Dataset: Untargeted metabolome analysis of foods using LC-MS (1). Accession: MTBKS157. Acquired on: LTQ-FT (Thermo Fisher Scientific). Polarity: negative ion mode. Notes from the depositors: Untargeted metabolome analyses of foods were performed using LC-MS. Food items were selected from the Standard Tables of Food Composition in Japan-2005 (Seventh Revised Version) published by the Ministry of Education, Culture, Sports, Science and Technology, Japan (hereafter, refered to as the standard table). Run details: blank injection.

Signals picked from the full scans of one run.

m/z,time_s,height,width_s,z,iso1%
361.223,4233,5.5e2,67,-,-
613.821,4236,1.2e3,20,-,-
552.437,4236,8.3e2,20,-,-
439.219,4236,5.8e2,30,-,-
424.958,4236,5.2e2,50,-,-
789.168,4243,1.5e3,36,-,-
552.425,4243,1.4e3,36,-,-
424.944,4243,1.2e3,30,-,-
394.591,4243,1.1e3,23,-,-
460.356,4243,9.6e2,43,-,-
502.206,4243,7.4e2,60,-,-
507.031,4243,7.0e2,17,-,-
405.268,4250,7.1e2,123,-,-
341.252,4250,5.3e2,86,-,-
424.935,4253,8.7e2,73,-,-
590.972,4253,7.8e2,40,-,-
1348.938,4253,7.7e2,23,-,-
552.403,4253,7.6e2,17,-,-
502.233,4253,5.5e2,20,-,-
443.224,4257,7.0e2,127,-,-
518.715,4257,5.7e2,414,-,-
339.200,4260,1.2e3,63,-,-
331.249,4267,8.5e2,17,-,-
502.193,4267,7.6e2,27,-,-
613.815,4270,1.3e3,23,-,-
345.210,4270,1.1e3,37,-,-
690.542,4270,1.1e3,40,-,-
371.226,4273,1.8e3,37,-,-
345.228,4276,1.1e3,133,-,-
343.231,4276,5.8e2,132,-,-
467.232,4276,5.7e2,153,-,-
285.189,4280,7.1e2,37,-,-
638.953,4287,8.1e2,54,-,-
1366.983,4287,5.2e2,47,-,-
690.510,4290,1.9e3,33,-,-
421.263,4290,1.5e3,150,-,-
1104.809,4290,7.5e2,50,-,-
313.238,4290,6.9e2,120,-,-
502.193,4290,5.5e2,33,-,-
690.500,4293,1.6e3,27,-,-
613.779,4293,1.6e3,37,-,-
789.149,4293,1.3e3,30,-,-
403.252,4293,8.9e2,366,-,-
424.929,4293,8.2e2,17,-,-
325.202,4293,7.1e2,113,-,-
460.338,4293,5.6e2,60,-,-
920.682,4297,8.4e2,53,-,-
251.071,4300,9.4e2,33,-,-
311.223,4300,6.1e2,70,-,-
552.415,4303,1.2e3,67,-,-
354.219,4303,6.3e2,87,-,-
552.138,4303,5.2e2,97,-,-
613.767,4307,1.7e3,23,-,-
690.485,4307,1.6e3,23,-,-
552.395,4307,1.0e3,13,-,-
394.570,4307,9.0e2,23,-,-
690.469,4307,5.5e2,20,-,-
335.205,4313,5.2e2,27,-,-
424.938,4317,7.5e2,13,-,-
1381.028,4320,1.1e3,20,-,-
460.358,4320,7.9e2,30,-,-
1104.831,4320,7.7e2,10,-,-
470.243,4320,7.4e2,189,-,-
405.268,4320,5.9e2,23,-,-
355.231,4323,9.8e2,223,-,-
285.207,4323,7.0e2,77,-,-
313.238,4323,6.8e2,33,-,-
269.176,4323,6.5e2,56,-,-
394.608,4327,8.5e2,26,-,-
361.223,4327,6.7e2,57,-,-
1343.905,4330,8.8e2,40,-,-
271.228,4330,6.1e2,120,-,-
613.828,4337,1.8e3,49,-,-
690.556,4337,1.7e3,30,-,-
552.445,4337,1.0e3,49,-,-
460.374,4337,6.9e2,23,-,-
325.202,4337,5.3e2,33,-,-
339.236,4340,1.2e3,116,1,36
789.205,4340,1.1e3,39,-,-
407.265,4340,7.3e2,126,-,-
327.218,4343,9.2e2,190,1,34
359.262,4343,8.2e2,156,-,-
453.253,4343,6.5e2,59,-,-
920.713,4350,8.3e2,40,-,-
550.141,4350,6.4e2,50,-,-
690.538,4357,1.7e3,45,-,-
789.186,4357,1.4e3,29,-,-
405.268,4357,7.3e2,42,-,-
358.250,4360,5.7e2,23,-,-
201.149,4363,9.0e2,30,-,-
453.271,4363,5.6e2,179,-,-
1109.160,4363,5.6e2,30,-,-
443.224,4366,6.8e2,44,-,-
675.775,4369,6.3e2,12,-,-
630.011,4372,1.9e3,16,-,-
371.226,4372,1.9e3,77,-,-
345.228,4372,1.2e3,27,-,-
325.184,4375,1.7e3,103,-,-
339.236,4378,9.6e2,11,-,-
373.241,4380,1.9e3,10,-,-
313.238,4380,1.2e3,17,-,-
253.174,4382,1.4e3,22,-,-
846.128,4384,1.9e3,14,-,-
1061.266,4384,1.3e3,21,-,-
251.085,4387,1.7e3,15,-,-
249.012,4387,1.5e3,19,-,-
251.054,4387,1.4e3,24,-,-
251.094,4387,1.4e3,22,-,-
251.052,4387,1.4e3,27,-,-
251.051,4387,1.4e3,22,-,-
251.112,4387,1.3e3,13,-,-
1061.165,4391,2.0e3,24,-,-
424.922,4391,1.9e3,15,-,-
253.170,4391,1.9e3,24,-,-
251.046,4391,1.9e3,24,-,-
345.228,4391,1.8e3,30,-,-
251.089,4391,1.8e3,24,-,-
251.086,4391,1.7e3,27,-,-
251.097,4391,1.2e3,20,-,-
251.054,4393,1.7e3,24,-,-
303.216,4393,1.5e3,23,-,-
251.128,4393,1.2e3,15,-,-
253.176,4395,1.9e3,17,-,-
253.165,4395,1.8e3,13,-,-
562.992,4397,1.7e3,14,-,-
846.129,4404,1.4e3,8,-,-
502.231,4410,6.5e2,38,-,-
421.263,4412,1.2e3,73,-,-
424.965,4412,8.8e2,22,-,-
708.229,4412,7.1e2,23,-,-
460.348,4417,8.6e2,25,-,-
357.246,4420,1.9e3,39,1,22
424.972,4420,1.5e3,14,-,-
460.386,4420,1.1e3,15,-,-
253.078,4423,1.1e3,12,-,-
373.241,4423,1.0e3,76,-,-
417.231,4423,6.1e2,85,-,-
299.259,4423,5.4e2,28,-,-
359.262,4426,9.1e2,50,-,-
271.228,4426,6.9e2,54,-,-
368.288,4429,6.9e2,22,-,-
343.231,4429,5.4e2,43,-,-
394.597,4432,1.3e3,16,-,-
330.980,4432,1.2e3,32,-,-
552.432,4436,1.7e3,16,-,-
1381.038,4436,1.2e3,22,-,-
405.268,4439,7.4e2,28,-,-
339.236,4442,1.4e3,51,-,-
355.231,4442,8.8e2,96,-,-
552.452,4442,8.0e2,32,-,-
297.153,4445,5.8e2,32,-,-
357.247,4448,1.8e3,19,1,29
460.366,4448,9.5e2,42,-,-
502.217,4448,8.7e2,67,-,-
385.205,4458,6.1e2,177,-,-
394.602,4464,1.3e3,52,-,-
281.082,4464,5.4e2,20,-,-
690.519,4468,1.8e3,29,-,-
613.789,4468,1.7e3,13,-,-
552.415,4468,1.2e3,26,-,-
424.934,4468,9.2e2,26,-,-
339.236,4471,1.3e3,19,-,-
789.160,4471,1.3e3,26,-,-
309.171,4471,7.3e2,23,-,-
359.262,4474,1.2e3,59,-,-
303.218,4474,1.1e3,58,-,-
1165.991,4474,8.7e2,196,-,-
1109.292,4474,5.7e2,26,-,-
460.371,4477,8.7e2,20,-,-
502.221,4477,8.2e2,20,-,-
331.249,4477,6.7e2,26,-,-
285.189,4487,1.8e3,62,1,17
613.827,4491,1.9e3,10,-,-
339.236,4491,1.4e3,55,-,-
789.202,4491,1.4e3,20,-,-
552.445,4491,1.2e3,42,-,-
358.250,4491,5.5e2,55,-,-
1348.939,4494,8.1e2,33,-,-
460.341,4497,5.8e2,29,-,-
552.427,4500,1.5e3,33,-,-
502.206,4500,9.5e2,46,-,-
920.694,4500,8.1e2,23,-,-
460.356,4500,7.6e2,131,-,-
1380.981,4503,1.0e3,26,-,-
341.252,4503,6.9e2,72,-,-
424.936,4507,1.1e3,39,-,-
327.218,4507,9.5e2,182,-,-
313.239,4507,7.7e2,104,-,-
283.191,4510,7.3e2,62,-,-
550.141,4513,1.0e3,33,-,-
613.778,4513,7.5e2,23,-,-
354.218,4520,5.9e2,79,-,-
789.177,4523,1.5e3,16,-,-
394.590,4523,1.1e3,36,-,-
368.285,4523,5.2e2,23,-,-
343.267,4526,8.4e2,55,-,-
313.239,4526,7.5e2,55,-,-
475.214,4526,6.3e2,36,-,-
325.184,4530,1.7e3,146,-,-
299.205,4530,5.9e2,78,-,-
